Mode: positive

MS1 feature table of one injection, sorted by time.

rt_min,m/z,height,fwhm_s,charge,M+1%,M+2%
3.42,755.050,8.5e3,4,-,-,-
3.42,881.336,7.3e3,4,-,-,-
3.42,991.624,6.5e3,4,-,-,-
3.42,755.235,5.7e3,3,-,-,-
3.43,203.063,1.1e4,3,-,-,-
3.43,388.192,3.8e3,2,-,-,-
3.44,272.936,1.0e4,9,-,-,-
3.44,118.066,5.8e3,5,-,-,-
3.44,219.899,3.2e3,24,-,-,-
3.45,282.907,4.4e3,8,-,-,-
3.45,998.628,3.9e3,3,-,-,-
3.47,260.925,3.3e3,73,-,-,-
3.47,835.308,1.0e4,3,-,-,-
3.47,986.722,5.9e3,4,-,-,-
3.48,723.800,2.3e4,3,-,-,-
3.48,834.999,2.3e4,4,-,-,-
3.48,723.935,2.0e4,3,-,-,-
3.48,835.153,1.9e4,4,-,-,-
3.48,904.663,1.1e4,3,-,-,-
3.48,724.067,1.0e4,3,-,-,-
3.48,678.688,9.1e3,4,-,-,-
3.48,986.629,5.7e3,4,-,-,-
3.48,904.832,5.6e3,2,-,-,-
3.48,724.206,4.1e3,2,-,-,-
3.48,775.427,2.7e4,4,-,-,-
3.48,775.569,2.1e4,3,-,-,-
3.48,311.175,1.3e4,2,1,21,-
3.48,775.715,1.3e4,3,-,-,-
3.48,904.497,1.2e4,3,-,-,-
3.48,678.624,8.7e3,2,-,-,-
3.48,678.752,7.6e3,3,-,-,-
3.48,775.859,5.3e3,3,-,-,-
3.48,778.067,3.7e3,3,-,-,-
3.49,229.139,5.1e3,3,-,-,-
3.49,304.247,1.2e4,3,1,17,-
3.49,986.808,5.5e3,2,-,-,-
3.49,256.954,3.5e3,82,-,-,-
3.50,359.107,5.8e3,3,-,-,-
3.50,331.210,9.7e3,4,1,15,-
3.50,231.907,6.2e3,4,-,-,-
3.51,183.079,3.5e3,2,-,-,-
3.52,362.890,2.7e4,2,-,-,-
3.52,316.055,1.6e4,1,-,-,-
3.52,188.919,1.1e4,1,-,-,-
3.52,194.154,1.0e4,127,-,-,-
3.52,231.910,8.0e3,8,-,-,-
3.52,101.950,6.1e3,28,-,-,-
3.52,98.984,5.0e3,3,-,-,-
3.53,118.123,6.5e3,11,-,-,-
3.53,167.548,3.3e3,24,-,-,-
3.54,171.149,2.1e4,2,1,9,-
3.55,712.048,9.3e3,2,3,114,-
3.56,678.572,6.7e3,2,-,-,-
3.56,678.772,6.6e3,2,-,-,-
3.56,678.370,3.8e3,3,-,-,-
3.56,678.972,3.7e3,2,-,-,-
3.57,847.962,5.5e3,3,2,64,-
3.57,643.403,3.6e3,2,-,-,-
3.57,847.707,3.5e3,2,2,132,-
3.57,231.910,6.0e3,3,-,-,-
3.61,272.933,1.0e4,19,-,-,-
3.61,61.008,3.6e3,84,-,-,-
3.62,236.168,6.8e3,4,-,-,-
3.62,371.264,3.5e3,21,-,-,-
3.62,219.896,3.2e3,6,-,-,-
3.62,149.060,1.9e4,3,1,9,-
3.62,217.104,1.1e4,3,-,-,-
3.62,118.065,7.6e3,32,-,-,-
3.62,295.049,6.4e3,2,-,-,-
3.62,199.130,5.8e3,2,-,-,-
3.63,646.323,1.2e4,3,2,112,-
3.64,646.573,1.7e4,3,2,45,-
3.64,861.427,5.5e3,3,3,136,-
3.65,219.899,3.6e3,10,-,-,-
3.65,331.205,8.8e3,2,-,-,-
3.65,234.203,4.1e3,3,-,-,-
3.65,171.992,4.0e3,109,-,-,-
3.66,703.575,6.3e3,22,-,-,-
3.66,768.419,3.6e3,2,-,-,-
3.67,158.961,6.2e3,137,-,-,-
3.67,218.151,4.5e3,20,-,-,-
3.68,236.999,3.4e3,14,-,-,-
3.68,884.680,1.8e4,2,-,-,-
3.68,737.398,1.7e4,2,-,-,-
3.68,884.879,1.5e4,2,-,-,-
3.68,884.476,1.3e4,3,1,22,-
3.68,737.735,1.0e4,3,-,-,-
3.68,885.081,9.4e3,2,-,-,-
3.68,737.068,6.1e3,2,1,47,-
3.68,885.276,5.0e3,3,-,-,-
3.68,743.723,4.0e3,2,-,-,-
3.68,282.903,3.9e3,3,-,-,-
3.69,737.232,1.3e4,2,3,105,-
3.69,737.742,1.0e4,2,-,-,-
3.69,884.283,4.8e3,3,-,-,-
3.74,236.999,3.2e3,20,-,-,-
3.74,567.029,3.4e3,2,3,73,-
3.76,81.521,1.1e4,80,-,-,-
3.76,264.121,6.5e3,3,-,-,-
3.77,853.659,5.9e3,2,-,-,-
3.77,914.494,3.1e4,3,-,-,-
3.77,761.580,1.8e4,3,1,53,-
3.77,914.695,1.8e4,3,-,-,-
3.77,913.691,1.5e4,3,-,-,-
3.77,921.481,7.6e3,3,1,31,-
3.77,768.071,7.1e3,3,3,120,-
3.77,922.085,6.3e3,2,-,-,-
3.77,853.461,6.2e3,3,-,-,-
3.77,853.259,5.5e3,2,-,-,-
3.77,893.243,4.9e3,3,-,-,-
3.77,765.410,4.0e3,3,3,96,-
3.77,853.862,3.9e3,3,-,-,-
3.77,918.289,3.5e3,3,-,-,-
3.77,946.504,3.5e3,3,-,-,-
3.77,658.631,3.5e3,3,-,-,-
3.77,893.494,3.4e3,5,-,-,-
3.77,946.304,3.4e3,3,-,-,-
3.77,658.777,3.3e3,2,-,-,-
3.77,747.212,3.2e3,2,-,-,-
3.78,768.236,1.0e4,3,-,-,-
3.78,921.882,1.0e4,3,-,-,-
3.78,921.682,1.0e4,3,-,-,-
3.78,768.574,6.7e3,3,-,-,-
3.78,231.907,6.1e3,26,-,-,-
3.78,918.484,4.7e3,2,-,-,-
3.78,918.689,4.6e3,2,-,-,-
3.78,653.212,4.1e3,3,-,-,-
3.78,765.576,4.1e3,2,-,-,-
3.78,767.904,3.4e3,3,1,71,-
3.78,653.358,3.3e3,3,-,-,-
3.79,787.605,3.3e3,6,-,-,-
3.79,385.147,1.5e4,2,1,17,-
3.80,112.978,1.1e4,260,-,-,-
3.81,124.086,4.8e3,65,-,-,-
3.81,199.188,3.8e3,26,-,-,-
3.83,844.249,1.0e4,2,-,-,-
3.83,844.049,9.2e3,2,-,-,-
3.83,844.453,8.8e3,2,-,-,-
3.83,844.652,5.8e3,2,-,-,-
3.83,204.174,4.1e3,2,-,-,-
3.83,399.769,3.5e3,27,-,-,-
3.83,315.178,4.2e3,3,-,-,-
3.84,398.761,4.2e3,25,-,-,-
3.85,758.567,1.5e4,24,1,40,-
3.85,950.636,5.5e3,2,-,-,-
3.85,925.625,3.5e3,4,-,-,-
3.86,784.582,8.6e3,19,-,-,-
3.86,866.866,5.5e3,2,-,-,-
3.86,950.483,4.8e3,2,-,-,-
3.89,946.406,5.1e3,4,-,-,-
3.89,734.567,4.7e3,11,-,-,-
3.89,282.907,3.3e3,3,-,-,-
3.90,272.936,7.2e3,3,-,-,-
3.90,782.565,7.2e3,11,-,-,-
3.91,787.606,4.4e3,3,-,-,-
3.93,240.673,4.0e3,2,-,-,-
3.93,734.584,3.3e3,3,-,-,-
3.94,873.187,4.3e3,2,-,-,-
3.94,595.130,3.5e3,1,-,-,-
3.94,760.583,1.4e4,25,-,-,-
3.95,606.133,4.1e3,2,-,-,-
3.95,616.892,3.5e3,2,-,-,-
3.96,617.140,5.0e3,2,-,-,-
3.96,816.837,4.0e3,2,-,-,-
3.96,628.147,5.7e3,2,-,-,-
3.96,831.509,4.4e3,3,-,-,-
3.96,627.898,4.3e3,2,2,95,-
3.96,629.386,3.2e3,2,-,-,-
3.97,841.338,1.4e4,3,-,-,-
3.97,798.425,3.9e3,3,-,-,-
3.97,757.304,1.4e4,3,-,-,-
3.97,890.887,1.1e4,6,-,-,-
3.97,782.564,7.1e3,7,-,-,-
3.97,639.155,6.8e3,2,-,-,-
3.97,780.552,6.4e3,19,-,-,-
3.97,638.904,6.0e3,2,2,81,-
3.97,631.215,4.5e3,3,-,-,-
3.97,640.390,4.4e3,2,-,-,-
3.97,640.143,3.7e3,2,2,89,-
3.97,891.125,3.5e3,4,-,-,-
3.98,890.766,1.1e4,3,-,-,-
3.98,946.440,7.9e3,5,-,-,-
3.98,688.781,4.9e3,2,-,-,-
3.98,861.200,4.4e3,2,-,-,-
3.98,890.706,1.2e4,3,-,-,-
3.98,650.160,8.4e3,2,2,44,-
3.98,649.910,7.7e3,2,2,81,-
3.98,651.401,6.2e3,2,-,-,-
3.98,797.432,4.3e3,4,-,-,-
3.98,651.152,4.1e3,1,2,77,-
3.98,787.602,3.7e3,5,-,-,-
3.98,734.566,3.5e3,2,-,-,-
3.98,524.725,3.4e3,2,-,-,-
3.98,808.581,3.2e3,9,-,-,-
3.99,661.169,1.2e4,2,-,-,-
3.99,660.919,8.8e3,2,2,96,-
3.99,532.541,5.7e3,2,-,-,-
3.99,877.196,5.0e3,3,-,-,-
3.99,532.743,3.9e3,2,-,-,-
3.99,533.733,3.7e3,2,-,-,-
